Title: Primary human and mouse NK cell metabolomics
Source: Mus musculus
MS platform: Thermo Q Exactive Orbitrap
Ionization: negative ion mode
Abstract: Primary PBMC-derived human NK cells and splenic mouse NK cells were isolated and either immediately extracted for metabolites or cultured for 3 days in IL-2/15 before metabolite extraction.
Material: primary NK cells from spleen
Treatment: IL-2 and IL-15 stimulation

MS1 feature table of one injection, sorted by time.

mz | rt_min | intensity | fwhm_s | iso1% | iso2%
184.097 | 17.15 | 8.6e3 | 120 | - | -
242.221 | 17.15 | 7.7e3 | 115 | - | -
220.928 | 17.15 | 7.1e3 | 24 | - | -
358.800 | 17.15 | 5.7e3 | 12 | - | -
146.045 | 17.15 | 4.2e3 | 12 | - | -
99.009 | 17.18 | 2.1e4 | 32 | - | -
342.826 | 17.18 | 1.3e4 | 29 | - | -
270.893 | 17.18 | 1.1e4 | 37 | - | -
96.959 | 17.18 | 1.1e4 | 54 | - | -
74.032 | 17.18 | 8.2e3 | 34 | - | -
247.155 | 17.18 | 6.3e3 | 19 | - | -
76.990 | 17.18 | 6.2e3 | 82 | - | -
99.044 | 17.26 | 1.6e4 | 32 | - | -
122.988 | 17.31 | 9.3e3 | 27 | - | -
303.145 | 17.31 | 8.8e3 | 17 | - | -
183.032 | 17.31 | 8.5e3 | 37 | - | -
247.082 | 17.31 | 6.8e3 | 59 | - | -
155.001 | 17.34 | 1.2e4 | 27 | - | -
394.019 | 17.34 | 7.7e3 | 17 | - | -
181.087 | 17.34 | 7.1e3 | 132 | - | -
614.037 | 17.34 | 5.0e3 | 27 | - | -
94.976 | 17.39 | 1.4e4 | 52 | - | -
134.972 | 17.39 | 1.0e4 | 168 | - | -
331.000 | 17.39 | 8.1e3 | 47 | - | -
92.025 | 17.39 | 5.7e3 | 37 | - | -
330.860 | 17.39 | 5.5e3 | 12 | - | -
162.960 | 17.43 | 1.7e4 | 15 | - | -
182.896 | 17.43 | 1.0e4 | 210 | - | -
239.092 | 17.43 | 6.6e3 | 27 | - | -
149.024 | 17.43 | 6.3e3 | 22 | - | -
97.028 | 17.43 | 5.9e3 | 32 | - | -
153.055 | 17.43 | 5.8e3 | 50 | - | -
206.950 | 17.47 | 1.3e4 | 46 | - | -
122.025 | 17.47 | 9.9e3 | 63 | - | -
114.935 | 17.47 | 9.8e3 | 49 | - | -
225.077 | 17.47 | 7.7e3 | 32 | - | -
184.983 | 17.47 | 6.4e3 | 25 | - | -
139.039 | 17.47 | 6.2e3 | 86 | - | -
188.939 | 17.52 | 2.6e4 | 63 | - | -
310.878 | 17.52 | 9.9e3 | 45 | - | -
